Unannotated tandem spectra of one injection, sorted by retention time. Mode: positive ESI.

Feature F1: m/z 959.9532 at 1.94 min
x 133.9913 abundance 70, x 145.0508 abundance 58, x 267.0402 abundance 54, x 365.1313 abundance 67, x 848.3909 abundance 64, x 947.9766 abundance 57, x 957.9827 abundance 100

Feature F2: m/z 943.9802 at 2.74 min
x 593.6494 abundance 69, x 725.7042 abundance 84, x 811.3533 abundance 49, x 863.6823 abundance 73, x 886.0533 abundance 100, x 899.6549 abundance 76, x 922.8423 abundance 71, x 930.9730 abundance 75, x 937.3098 abundance 65

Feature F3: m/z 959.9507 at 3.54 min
x 402.1968 abundance 6, x 699.9120 abundance 5, x 746.7837 abundance 7, x 788.2411 abundance 5, x 802.6343 abundance 6, x 957.9894 abundance 3, x 959.9617 abundance 100

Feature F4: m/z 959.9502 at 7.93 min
x 226.9435 abundance 80, x 399.1339 abundance 68, x 399.1736 abundance 69, x 655.1464 abundance 68, x 747.5578 abundance 71, x 751.8796 abundance 71, x 761.6093 abundance 86, x 784.6871 abundance 66, x 795.2603 abundance 75, x 837.6498 abundance 66, x 860.5705 abundance 100, x 880.8917 abundance 73, x 892.0803 abundance 80, x 955.0765 abundance 93

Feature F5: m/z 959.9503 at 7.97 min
x 129.0522 abundance 80, x 158.9691 abundance 80, x 194.2063 abundance 59, x 486.1910 abundance 70, x 651.0720 abundance 61, x 689.7299 abundance 66, x 707.6808 abundance 59, x 804.8027 abundance 70, x 851.5439 abundance 66, x 856.9542 abundance 88, x 857.3796 abundance 100, x 868.5356 abundance 70, x 880.6259 abundance 81, x 882.2096 abundance 66

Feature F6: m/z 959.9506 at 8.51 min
x 590.1828 abundance 10, x 686.3501 abundance 9, x 690.8471 abundance 8, x 762.1786 abundance 9, x 781.8107 abundance 7, x 784.1219 abundance 7, x 855.1465 abundance 9, x 860.6500 abundance 8, x 862.6364 abundance 7, x 896.2442 abundance 8, x 910.7463 abundance 12, x 942.3835 abundance 8, x 958.0451 abundance 13, x 959.9639 abundance 100

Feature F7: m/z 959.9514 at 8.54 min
x 144.9788 abundance 72, x 334.1623 abundance 68, x 355.1820 abundance 73, x 382.1082 abundance 70, x 556.1583 abundance 73, x 701.5712 abundance 77, x 729.6888 abundance 70, x 740.2488 abundance 100, x 801.8896 abundance 70, x 828.6965 abundance 85, x 848.2226 abundance 75, x 872.0152 abundance 78, x 886.6882 abundance 83, x 890.6339 abundance 70

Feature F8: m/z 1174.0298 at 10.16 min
x 114.0621 abundance 11, x 123.0193 abundance 9, x 141.0517 abundance 8, x 223.0889 abundance 9, x 227.7567 abundance 10, x 233.0620 abundance 9, x 251.1250 abundance 9, x 252.1240 abundance 10, x 253.0401 abundance 100, x 255.0377 abundance 13, x 256.0423 abundance 10, x 912.1002 abundance 9, x 1035.1263 abundance 11, x 1084.1245 abundance 10

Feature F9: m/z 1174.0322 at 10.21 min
x 172.8956 abundance 7, x 175.0246 abundance 6, x 251.1252 abundance 8, x 252.1238 abundance 6, x 253.0375 abundance 100, x 254.0135 abundance 8, x 254.0381 abundance 19, x 255.0302 abundance 14, x 533.2998 abundance 7, x 731.5942 abundance 6, x 740.8400 abundance 7, x 943.9915 abundance 13, x 944.0486 abundance 10, x 1054.5874 abundance 7

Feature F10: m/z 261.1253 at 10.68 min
x 128.9526 abundance 85, x 137.9392 abundance 100, x 174.0150 abundance 95, x 185.1009 abundance 93, x 187.0340 abundance 69, x 198.8912 abundance 74, x 198.9530 abundance 90, x 204.0186 abundance 74, x 205.0662 abundance 74, x 216.1368 abundance 79, x 219.9277 abundance 74, x 230.9186 abundance 69, x 247.9005 abundance 82, x 259.2724 abundance 70

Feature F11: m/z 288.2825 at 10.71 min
x 104.0665 abundance 8, x 128.9527 abundance 7, x 145.1219 abundance 7, x 147.1297 abundance 8, x 165.0925 abundance 8, x 189.0896 abundance 11, x 201.0801 abundance 17, x 218.8345 abundance 10, x 268.1088 abundance 9, x 268.2613 abundance 100, x 269.2675 abundance 19, x 273.7964 abundance 8, x 279.7634 abundance 8, x 286.2728 abundance 49

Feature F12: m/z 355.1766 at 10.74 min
x 182.9113 abundance 7, x 183.0871 abundance 8, x 189.0845 abundance 100, x 190.0855 abundance 21, x 202.9199 abundance 9, x 219.0936 abundance 8, x 222.9254 abundance 7, x 239.0065 abundance 7, x 271.8205 abundance 7, x 312.0287 abundance 11, x 313.0231 abundance 7, x 313.1006 abundance 7, x 330.0374 abundance 9, x 337.0472 abundance 7

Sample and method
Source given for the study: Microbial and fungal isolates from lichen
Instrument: maXis
Sample: material: agar culture extract
Study: Lichen isolates
